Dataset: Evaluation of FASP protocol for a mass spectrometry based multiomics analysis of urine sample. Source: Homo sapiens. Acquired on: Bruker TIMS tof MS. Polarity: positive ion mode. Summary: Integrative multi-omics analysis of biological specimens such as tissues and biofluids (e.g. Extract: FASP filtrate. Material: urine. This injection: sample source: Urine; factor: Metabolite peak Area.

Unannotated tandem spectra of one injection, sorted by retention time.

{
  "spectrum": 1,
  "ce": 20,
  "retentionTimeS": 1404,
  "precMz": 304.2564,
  "moz": [71.0858, 246.0384, 209.0567, 144.0016, 138.9601, 210.2384, 43.9170, 63.9304, 117.9625, 130.1464, 175.1213],
  "abundance": [999, 999, 789, 719, 579, 193, 158, 158, 158, 158, 158]
}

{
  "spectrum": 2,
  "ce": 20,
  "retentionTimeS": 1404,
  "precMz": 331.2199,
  "moz": [331.2195, 57.0693, 55.0565, 175.0094, 189.1263, 258.9567, 209.9599, 133.9091, 245.9578, 195.9288, 184.8992, 132.9001, 194.9432, 104.9632, 204.9393, 90.9469, 134.9211, 201.9222],
  "abundance": [999, 596, 513, 513, 458, 449, 431, 385, 376, 367, 358, 312, 312, 293, 293, 257, 238, 238]
}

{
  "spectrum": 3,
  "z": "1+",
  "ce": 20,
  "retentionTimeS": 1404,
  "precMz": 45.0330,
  "moz": [41.0409],
  "abundance": [999]
}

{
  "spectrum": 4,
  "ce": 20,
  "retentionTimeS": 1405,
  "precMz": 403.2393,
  "moz": [403.2352, 276.8652, 114.9572, 247.8579, 43.0021, 54.0292, 63.9304, 180.9766, 275.9062, 284.7532, 329.7537, 371.2881],
  "abundance": [999, 512, 384, 166, 115, 115, 115, 115, 115, 115, 115, 115]
}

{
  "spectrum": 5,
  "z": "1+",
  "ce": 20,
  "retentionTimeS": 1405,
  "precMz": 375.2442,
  "moz": [375.2443, 266.9725, 256.9486, 316.0544, 47.0725, 64.0410, 164.0497, 190.1849, 252.7752, 301.8575, 347.1680],
  "abundance": [999, 248, 116, 100, 36, 36, 36, 36, 36, 36, 36]
}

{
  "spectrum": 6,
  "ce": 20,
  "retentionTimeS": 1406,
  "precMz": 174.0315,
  "moz": [51.1683, 55.8770, 60.5260, 61.5723, 67.1364, 67.2601, 72.7722, 82.6088, 86.5986, 89.2839, 138.4808, 166.0083],
  "abundance": [999, 999, 999, 999, 999, 999, 999, 999, 999, 999, 999, 999]
}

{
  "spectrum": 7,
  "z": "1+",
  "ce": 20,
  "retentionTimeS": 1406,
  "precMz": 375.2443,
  "moz": [375.2451, 357.8027, 135.0030, 119.0747, 51.0795, 83.0178, 131.1093, 136.1106, 189.1675, 314.7195, 321.6950, 322.0813, 364.6642],
  "abundance": [999, 74, 72, 23, 21, 21, 21, 21, 21, 21, 21, 21, 21]
}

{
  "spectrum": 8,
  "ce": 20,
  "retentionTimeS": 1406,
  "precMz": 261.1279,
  "moz": [261.1260, 164.9691, 170.0070, 119.9508, 237.9531, 55.9333, 87.0086, 87.1142, 97.0031, 117.8465, 158.0522, 184.7833, 187.1668],
  "abundance": [999, 623, 599, 447, 364, 306, 106, 106, 106, 106, 106, 106, 106]
}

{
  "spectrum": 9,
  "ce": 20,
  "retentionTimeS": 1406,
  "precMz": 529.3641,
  "moz": [45.0325, 45.0419, 177.1033, 359.1982, 361.8152, 133.0872, 262.8891, 469.2109, 221.9373, 174.8698, 176.8038, 214.0109, 256.1096, 291.2265, 348.7336, 368.9175, 383.1010, 391.0106],
  "abundance": [999, 452, 400, 270, 247, 194, 153, 82, 59, 53, 53, 53, 53, 53, 53, 53, 53, 53]
}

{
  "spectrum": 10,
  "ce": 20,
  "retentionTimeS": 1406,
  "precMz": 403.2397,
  "moz": [403.2428, 268.8613, 271.1079, 337.2363, 349.1388, 379.1734],
  "abundance": [999, 666, 125, 125, 125, 125]
}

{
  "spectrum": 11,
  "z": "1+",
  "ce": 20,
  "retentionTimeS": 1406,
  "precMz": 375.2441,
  "moz": [375.2442, 151.0031, 169.9965, 368.9058, 372.6917, 255.0113, 283.8367, 316.8905, 57.0867, 302.9166, 317.8181, 84.9653, 129.0443, 263.2901, 272.3307, 307.9749, 343.8842],
  "abundance": [999, 79, 60, 56, 56, 49, 46, 37, 35, 23, 19, 16, 16, 16, 16, 16, 16]
}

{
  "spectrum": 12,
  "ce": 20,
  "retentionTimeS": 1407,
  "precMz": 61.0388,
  "moz": [43.9829],
  "abundance": [999]
}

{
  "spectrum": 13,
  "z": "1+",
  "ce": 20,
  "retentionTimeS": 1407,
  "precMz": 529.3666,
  "moz": [121.0622, 43.0536, 103.0511, 161.0777, 177.1157, 405.9029, 289.2162, 276.1465, 43.9170, 51.9538, 72.0126, 111.9969, 115.8722, 124.9774, 133.8445, 181.1120, 218.1650, 263.9306],
  "abundance": [999, 810, 775, 758, 551, 379, 344, 172, 155, 155, 155, 155, 155, 155, 155, 155, 155, 155]
}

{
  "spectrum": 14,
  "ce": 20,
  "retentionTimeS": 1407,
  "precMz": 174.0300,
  "moz": [70.9574, 56.0863, 61.8563, 67.2601, 68.5696, 69.3802, 85.7931, 90.9099, 111.6213],
  "abundance": [999, 333, 333, 333, 333, 333, 333, 333, 333]
}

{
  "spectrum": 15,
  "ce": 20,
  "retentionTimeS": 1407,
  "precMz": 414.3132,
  "moz": [45.0326, 165.0881, 350.4079, 156.9769, 271.1527, 107.9045, 133.0853, 264.9817, 398.2948, 118.0788, 287.9213, 238.9521, 230.2225, 253.8434, 272.3152, 283.1905, 402.4179],
  "abundance": [999, 531, 433, 412, 384, 328, 314, 224, 210, 196, 175, 91, 63, 63, 63, 63, 63]
}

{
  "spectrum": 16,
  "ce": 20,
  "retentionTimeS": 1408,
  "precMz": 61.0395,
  "moz": [43.9836],
  "abundance": [999]
}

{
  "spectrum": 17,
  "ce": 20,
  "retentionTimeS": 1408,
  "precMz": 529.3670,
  "moz": [45.0326, 422.8080, 177.1110, 209.1123, 46.0357, 316.2804, 133.1000, 147.9748, 183.0780, 184.0278, 198.2472, 261.0989, 289.2825, 313.2101, 315.9532, 402.2603, 442.9400, 463.1719],
  "abundance": [999, 529, 517, 423, 411, 329, 129, 106, 106, 106, 106, 106, 106, 106, 106, 106, 106, 106]
}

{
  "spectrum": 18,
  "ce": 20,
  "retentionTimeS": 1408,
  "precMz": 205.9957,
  "moz": [41.0380, 45.0152, 56.9408, 52.0807, 94.9368, 125.9598, 187.2227],
  "abundance": [999, 627, 421, 88, 88, 88, 88]
}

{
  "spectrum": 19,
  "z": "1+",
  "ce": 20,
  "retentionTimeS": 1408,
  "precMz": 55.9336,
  "moz": [55.9337, 46.0760],
  "abundance": [999, 134]
}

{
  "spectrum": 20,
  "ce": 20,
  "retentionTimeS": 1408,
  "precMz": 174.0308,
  "moz": [55.9337, 55.0599, 57.6580, 62.2674, 74.7157, 90.2398, 101.9660, 148.7463, 153.6570, 153.7818],
  "abundance": [999, 107, 107, 107, 107, 107, 107, 107, 107, 107]
}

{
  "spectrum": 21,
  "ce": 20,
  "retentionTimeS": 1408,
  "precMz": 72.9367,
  "moz": [55.9340, 72.9359, 57.9340, 49.8813, 56.7427],
  "abundance": [999, 653, 287, 89, 89]
}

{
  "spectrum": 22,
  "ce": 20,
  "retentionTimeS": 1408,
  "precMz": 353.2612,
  "moz": [73.9529, 46.0726, 292.2220, 73.0269, 61.0396, 217.8590, 312.9737, 339.8042],
  "abundance": [999, 911, 859, 771, 701, 579, 158, 158]
}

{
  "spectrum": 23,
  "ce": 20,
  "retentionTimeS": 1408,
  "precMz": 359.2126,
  "moz": [154.9497, 191.9251, 276.8153, 359.2108, 122.8360, 213.1266, 271.8485, 353.9304],
  "abundance": [999, 982, 844, 379, 155, 155, 155, 155]
}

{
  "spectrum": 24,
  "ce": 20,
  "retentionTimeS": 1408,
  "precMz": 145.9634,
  "moz": [49.9457, 61.0677, 70.0706, 76.0256, 87.9612, 133.1000],
  "abundance": [999, 999, 999, 999, 999, 999]
}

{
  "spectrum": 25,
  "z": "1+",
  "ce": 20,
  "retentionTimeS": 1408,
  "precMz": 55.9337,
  "moz": [55.9343],
  "abundance": [999]
}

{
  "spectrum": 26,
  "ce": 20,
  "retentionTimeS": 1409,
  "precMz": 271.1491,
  "moz": [254.2444, 45.0332, 57.0274, 185.9256, 53.0377, 116.9099, 115.0210, 150.9334, 214.0573, 120.9513, 227.9457, 133.9051, 185.0949, 107.9292, 83.1124, 99.0322, 114.0387, 162.2089],
  "abundance": [999, 571, 520, 479, 459, 459, 408, 408, 408, 347, 347, 326, 316, 296, 92, 92, 92, 92]
}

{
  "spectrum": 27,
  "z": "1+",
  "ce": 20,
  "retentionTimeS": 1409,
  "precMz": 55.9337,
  "moz": [55.9348, 42.3399],
  "abundance": [999, 250]
}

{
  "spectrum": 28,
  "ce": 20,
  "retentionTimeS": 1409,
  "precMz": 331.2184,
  "moz": [331.2208, 55.9335, 227.9456, 240.2376, 57.0696, 146.9692, 201.1794, 183.9080, 159.1350, 177.9134, 193.9861, 168.9210, 75.0638, 161.0916, 150.9090, 148.9862, 132.9023, 228.9722],
  "abundance": [999, 397, 370, 370, 364, 318, 318, 304, 278, 271, 271, 258, 251, 238, 212, 205, 185, 132]
}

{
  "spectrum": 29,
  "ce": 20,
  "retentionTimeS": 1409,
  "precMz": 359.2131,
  "moz": [189.9384, 359.2109, 208.9003, 177.9090, 305.9047, 69.0692, 131.9597, 259.0176, 208.9201, 147.1081, 234.8674, 326.3518, 343.9716, 344.8584],
  "abundance": [999, 911, 754, 683, 543, 508, 473, 456, 245, 158, 158, 158, 158, 158]
}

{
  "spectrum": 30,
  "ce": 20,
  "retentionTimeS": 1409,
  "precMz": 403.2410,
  "moz": [403.2388, 155.9819, 148.9997, 312.9958, 167.9133, 163.0744, 311.2833, 193.9225, 222.0240, 248.7928, 307.8646, 378.2558, 391.7133],
  "abundance": [999, 753, 649, 571, 402, 363, 272, 117, 117, 117, 117, 117, 117]
}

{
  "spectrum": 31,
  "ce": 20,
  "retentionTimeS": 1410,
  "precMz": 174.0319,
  "moz": [56.9712, 55.0046, 84.5153, 107.7906, 152.8593, 153.4428],
  "abundance": [999, 263, 237, 237, 237, 237]
}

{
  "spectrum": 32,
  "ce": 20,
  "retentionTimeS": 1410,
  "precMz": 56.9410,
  "moz": [40.9383, 43.8254],
  "abundance": [999, 999]
}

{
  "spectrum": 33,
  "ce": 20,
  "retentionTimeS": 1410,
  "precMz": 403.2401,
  "moz": [403.2372, 55.0543, 262.1456, 117.0119, 118.0342, 204.1348, 251.2781, 397.1729],
  "abundance": [999, 481, 236, 82, 82, 82, 82, 82]
}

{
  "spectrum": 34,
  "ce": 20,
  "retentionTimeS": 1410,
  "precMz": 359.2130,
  "moz": [45.0325, 359.2172, 146.9256, 55.9334, 99.0479, 121.8382, 170.1631, 199.2199, 249.7457, 297.1057, 339.9897],
  "abundance": [999, 645, 416, 270, 187, 187, 187, 187, 187, 187, 187]
}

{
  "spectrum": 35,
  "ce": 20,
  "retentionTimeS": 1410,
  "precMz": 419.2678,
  "moz": [419.2652, 61.0393, 304.7947, 315.8799, 359.2097, 341.1848, 278.8156, 138.1000, 153.1392, 176.1399, 240.7668, 290.8484, 301.2816, 312.0318, 376.4605, 414.4306],
  "abundance": [999, 859, 841, 719, 614, 543, 421, 158, 158, 158, 158, 158, 158, 158, 158, 158]
}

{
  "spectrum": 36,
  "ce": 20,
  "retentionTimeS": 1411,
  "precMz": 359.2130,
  "moz": [359.2126, 43.0526, 61.0394, 299.1025, 174.9008, 192.9100, 166.9349, 50.9953, 198.1477, 219.9749, 250.9593, 345.4131],
  "abundance": [999, 799, 676, 615, 599, 430, 369, 138, 138, 138, 138, 138]
}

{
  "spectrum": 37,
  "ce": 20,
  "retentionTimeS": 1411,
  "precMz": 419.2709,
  "moz": [419.2679, 336.8586, 312.2982, 156.8880, 357.9121, 198.7942, 270.8130, 270.9475, 318.1192, 321.8698, 350.0733, 411.7026],
  "abundance": [999, 892, 714, 642, 446, 161, 161, 161, 161, 161, 161, 161]
}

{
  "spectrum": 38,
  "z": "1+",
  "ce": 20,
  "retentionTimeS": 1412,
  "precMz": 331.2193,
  "moz": [132.9016, 331.2172, 296.0670, 83.0204, 57.0695, 112.9669, 271.9936, 167.9258, 245.9526, 234.1362, 184.9419, 60.0284, 180.9111, 130.9783, 211.9554, 240.2398, 241.9700, 81.0686],
  "abundance": [999, 837, 812, 737, 724, 724, 562, 549, 549, 537, 524, 487, 487, 462, 425, 425, 412, 400]
}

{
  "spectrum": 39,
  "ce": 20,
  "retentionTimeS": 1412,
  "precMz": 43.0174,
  "moz": [41.2982],
  "abundance": [999]
}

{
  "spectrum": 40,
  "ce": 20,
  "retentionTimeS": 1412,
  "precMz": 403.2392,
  "moz": [55.9335, 228.0215, 311.8630, 70.0744, 82.0241, 152.0558, 284.2071, 304.9511, 305.7723, 349.7264, 359.4426, 364.0492, 385.7913],
  "abundance": [999, 772, 681, 386, 204, 204, 204, 204, 204, 204, 204, 204, 204]
}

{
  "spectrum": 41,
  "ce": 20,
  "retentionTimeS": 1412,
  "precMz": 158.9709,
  "moz": [70.9575, 91.0416, 54.9367, 55.9335, 57.9414, 153.6570, 48.6348, 49.5533, 66.3634, 79.3194, 123.8484, 128.3026, 145.6325],
  "abundance": [999, 806, 774, 774, 548, 161, 145, 145, 145, 145, 145, 145, 145]
}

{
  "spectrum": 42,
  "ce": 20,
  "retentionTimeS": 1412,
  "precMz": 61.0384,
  "moz": [43.8254],
  "abundance": [999]
}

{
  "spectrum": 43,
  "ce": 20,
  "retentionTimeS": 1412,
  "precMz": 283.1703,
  "moz": [45.0324, 41.0381, 56.0477, 125.1319, 133.0819, 57.0332, 130.0819, 43.0157, 120.9511, 57.0690, 87.0434, 181.0315, 43.0538, 237.9074, 242.1953, 55.0528, 148.9861, 41.9287],
  "abundance": [999, 565, 509, 509, 471, 452, 443, 434, 424, 396, 377, 368, 349, 320, 302, 254, 207, 94]
}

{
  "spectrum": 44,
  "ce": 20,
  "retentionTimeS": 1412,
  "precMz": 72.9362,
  "moz": [53.1478],
  "abundance": [999]
}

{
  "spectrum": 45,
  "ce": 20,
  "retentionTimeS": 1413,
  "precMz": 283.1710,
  "moz": [45.0331, 43.0541, 53.0012, 69.0692, 42.0408, 57.0344, 56.0567, 44.1255, 54.9783, 60.7537, 63.8098, 95.2158, 97.3378, 121.0034, 122.6862, 125.4100, 135.1624, 154.5468],
  "abundance": [999, 514, 368, 339, 251, 187, 146, 53, 53, 53, 53, 53, 53, 53, 53, 53, 53, 53]
}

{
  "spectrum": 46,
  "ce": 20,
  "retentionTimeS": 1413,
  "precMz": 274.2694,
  "moz": [158.9696, 274.2732, 111.9072, 155.0334, 56.9428, 163.9710, 138.9601, 213.0026, 257.2591, 101.9057, 128.8872, 148.9055, 153.9845, 213.1931],
  "abundance": [999, 475, 328, 300, 280, 230, 217, 196, 91, 63, 63, 63, 63, 63]
}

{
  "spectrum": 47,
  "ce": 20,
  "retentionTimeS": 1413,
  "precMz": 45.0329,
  "moz": [45.1356],
  "abundance": [999]
}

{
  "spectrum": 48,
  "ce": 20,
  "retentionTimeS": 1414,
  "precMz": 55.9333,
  "moz": [55.9324, 40.4040],
  "abundance": [999, 155]
}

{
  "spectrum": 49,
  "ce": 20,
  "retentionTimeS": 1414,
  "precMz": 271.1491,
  "moz": [150.9125, 55.9320, 185.9044, 59.0496, 186.9607, 254.2461, 184.9647, 228.9629],
  "abundance": [999, 788, 703, 647, 520, 520, 478, 338]
}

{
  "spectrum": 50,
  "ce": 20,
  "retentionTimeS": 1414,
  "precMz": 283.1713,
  "moz": [45.0320, 57.0694, 265.2500, 44.0129, 61.0392, 145.0049, 60.0431, 247.2427, 46.0367, 102.7197, 49.4118, 55.9428, 64.7776, 102.6273, 128.0428, 142.8802, 179.4722, 197.2063],
  "abundance": [999, 266, 133, 127, 115, 115, 103, 87, 57, 30, 27, 27, 27, 27, 27, 27, 27, 27]
}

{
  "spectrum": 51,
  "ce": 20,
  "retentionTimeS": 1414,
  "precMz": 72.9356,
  "moz": [55.9344, 44.5127, 48.0349, 55.2397, 64.4441],
  "abundance": [999, 86, 86, 86, 86]
}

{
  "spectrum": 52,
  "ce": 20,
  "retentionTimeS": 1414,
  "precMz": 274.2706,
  "moz": [42.0417, 41.0386, 74.9536, 158.9721, 274.2697, 72.9360, 181.0509, 145.1003, 90.9263, 233.0934, 214.0563, 55.9322, 255.2480, 176.9834, 200.9998, 135.0692, 203.0404, 265.0118],
  "abundance": [999, 704, 688, 688, 639, 622, 606, 573, 557, 557, 540, 524, 491, 393, 164, 147, 147, 147]
}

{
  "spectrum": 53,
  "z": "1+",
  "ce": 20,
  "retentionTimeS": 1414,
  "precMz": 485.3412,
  "moz": [165.0879, 45.0333, 329.8340, 178.1128, 400.8183, 291.2250, 375.2451, 348.8422, 409.8515, 407.8878, 416.0640, 407.9290, 390.1253, 156.1767, 281.1154, 319.9665, 377.1897, 467.7769],
  "abundance": [999, 768, 768, 738, 522, 507, 492, 400, 353, 292, 292, 200, 154, 138, 138, 138, 138, 138]
}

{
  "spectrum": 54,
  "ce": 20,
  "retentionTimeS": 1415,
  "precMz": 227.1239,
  "moz": [120.9499, 62.0023, 153.0342],
  "abundance": [999, 191, 191]
}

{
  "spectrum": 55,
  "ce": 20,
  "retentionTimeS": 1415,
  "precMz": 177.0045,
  "moz": [62.3158, 80.9119, 85.5603, 94.5956, 97.4370, 102.6815, 126.9637, 137.9339],
  "abundance": [999, 999, 999, 999, 999, 999, 999, 999]
}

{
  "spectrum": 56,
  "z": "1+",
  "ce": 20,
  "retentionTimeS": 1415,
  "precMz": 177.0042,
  "moz": [56.9630, 54.0846, 116.0804, 164.0920],
  "abundance": [999, 209, 209, 209]
}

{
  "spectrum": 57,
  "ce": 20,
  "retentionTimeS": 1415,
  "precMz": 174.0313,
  "moz": [40.2733, 50.3330, 51.4858, 53.4714, 55.9334, 72.6864, 75.1947, 94.5788, 123.1288, 133.4194, 135.7588, 140.4520, 141.1420, 156.6681, 164.3942],
  "abundance": [999, 999, 999, 999, 999, 999, 999, 999, 999, 999, 999, 999, 999, 999, 999]
}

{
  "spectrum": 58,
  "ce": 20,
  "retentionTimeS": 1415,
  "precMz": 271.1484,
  "moz": [123.9465, 133.9842, 254.2446, 185.9473, 209.9353, 80.0434, 145.1133, 171.0335, 189.1156, 241.8606],
  "abundance": [999, 760, 630, 586, 565, 195, 195, 195, 195, 195]
}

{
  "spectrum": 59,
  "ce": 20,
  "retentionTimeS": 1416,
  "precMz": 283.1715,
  "moz": [45.0325, 55.0529, 43.0166, 41.0378, 91.0520, 146.9705, 44.0126, 55.1183, 43.2984, 51.4858, 54.3311, 77.9230, 107.3065, 108.9277, 164.0518, 176.3569, 179.4890, 203.8250],
  "abundance": [999, 327, 284, 258, 181, 172, 151, 43, 39, 39, 39, 39, 39, 39, 39, 39, 39, 39]
}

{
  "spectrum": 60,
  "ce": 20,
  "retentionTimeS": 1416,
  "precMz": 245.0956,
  "moz": [57.0688, 41.0428, 175.1105, 55.0529, 47.3479, 78.8163, 85.6854, 92.8382, 106.1229, 107.3196, 108.4689, 108.7785, 130.3617, 154.4842, 164.7248, 185.2622, 219.8770, 227.5308],
  "abundance": [999, 854, 564, 483, 145, 145, 145, 145, 145, 145, 145, 145, 145, 145, 145, 145, 145, 145]
}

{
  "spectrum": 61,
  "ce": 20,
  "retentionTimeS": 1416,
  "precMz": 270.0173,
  "moz": [170.9756, 160.9081, 209.0347, 56.9408, 112.9902, 57.9998, 132.1046, 176.1357, 229.7553],
  "abundance": [999, 631, 614, 526, 350, 158, 158, 158, 158]
}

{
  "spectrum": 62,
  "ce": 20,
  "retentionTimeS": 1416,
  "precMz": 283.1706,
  "moz": [45.0323, 55.0531, 57.0697, 133.0851, 46.0644, 182.1609, 114.0905, 65.4575, 78.6266, 81.6175, 87.0672, 91.8866, 127.3749, 130.4766, 172.2896, 176.8038, 216.9039, 224.5817],
  "abundance": [999, 205, 150, 150, 108, 108, 97, 25, 25, 25, 25, 25, 25, 25, 25, 25, 25, 25]
}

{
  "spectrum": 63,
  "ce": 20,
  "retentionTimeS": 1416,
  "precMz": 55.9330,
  "moz": [55.9356, 48.4027],
  "abundance": [999, 473]
}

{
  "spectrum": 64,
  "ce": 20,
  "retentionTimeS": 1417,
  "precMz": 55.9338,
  "moz": [47.2095],
  "abundance": [999]
}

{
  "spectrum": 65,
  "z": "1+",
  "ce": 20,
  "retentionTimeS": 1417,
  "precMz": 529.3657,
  "moz": [45.0334, 291.2271, 407.4248, 379.3693, 158.2064, 197.9176, 321.8078, 348.7630, 357.8620, 390.2216, 429.0973, 456.8278],
  "abundance": [999, 845, 749, 192, 173, 173, 173, 173, 173, 173, 173, 173]
}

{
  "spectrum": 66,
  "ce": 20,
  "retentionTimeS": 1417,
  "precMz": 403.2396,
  "moz": [403.2397, 45.0321, 313.9501, 314.0202, 377.2085, 190.8487, 277.1817, 285.7858, 337.7676, 363.2100, 372.9313, 384.2832],
  "abundance": [999, 363, 363, 251, 210, 63, 63, 63, 63, 63, 63, 63]
}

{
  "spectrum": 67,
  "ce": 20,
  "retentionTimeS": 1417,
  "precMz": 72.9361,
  "moz": [55.9327, 49.2704, 57.6436, 58.5998, 61.5699, 63.5426, 70.5160],
  "abundance": [999, 103, 103, 103, 103, 103, 103]
}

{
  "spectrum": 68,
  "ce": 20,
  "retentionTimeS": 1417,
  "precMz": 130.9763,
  "moz": [87.9696, 71.9501, 44.6869, 49.6330, 51.9108, 55.8300, 62.4337, 83.2500, 87.3020, 99.2169, 99.5836],
  "abundance": [999, 932, 300, 300, 300, 300, 300, 300, 300, 300, 300]
}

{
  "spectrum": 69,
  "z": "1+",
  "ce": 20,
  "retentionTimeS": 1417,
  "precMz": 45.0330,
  "moz": [41.3638],
  "abundance": [999]
}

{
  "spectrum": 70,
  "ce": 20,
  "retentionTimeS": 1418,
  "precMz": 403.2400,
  "moz": [403.2364, 61.0431, 122.9681, 167.9890, 215.1004, 49.0324, 78.0118, 137.9929, 210.7994, 256.1448, 286.8150, 304.3667, 378.2191, 379.4672],
  "abundance": [999, 692, 538, 435, 307, 115, 115, 115, 115, 115, 115, 115, 115, 115]
}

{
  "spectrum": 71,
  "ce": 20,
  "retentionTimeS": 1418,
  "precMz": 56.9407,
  "moz": [45.5887],
  "abundance": [999]
}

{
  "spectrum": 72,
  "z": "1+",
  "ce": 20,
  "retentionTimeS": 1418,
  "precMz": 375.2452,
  "moz": [375.2440, 66.0439, 316.8904, 255.9738, 146.0387, 150.8180, 162.9344, 217.8911, 256.8043, 268.1966, 274.1338, 294.3381, 357.7669],
  "abundance": [999, 220, 116, 88, 36, 36, 36, 36, 36, 36, 36, 36, 36]
}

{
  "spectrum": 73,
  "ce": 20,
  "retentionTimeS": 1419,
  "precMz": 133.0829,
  "moz": [89.1903, 110.6669, 119.0884],
  "abundance": [999, 999, 999]
}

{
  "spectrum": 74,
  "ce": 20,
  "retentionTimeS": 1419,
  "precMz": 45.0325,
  "moz": [42.1948],
  "abundance": [999]
}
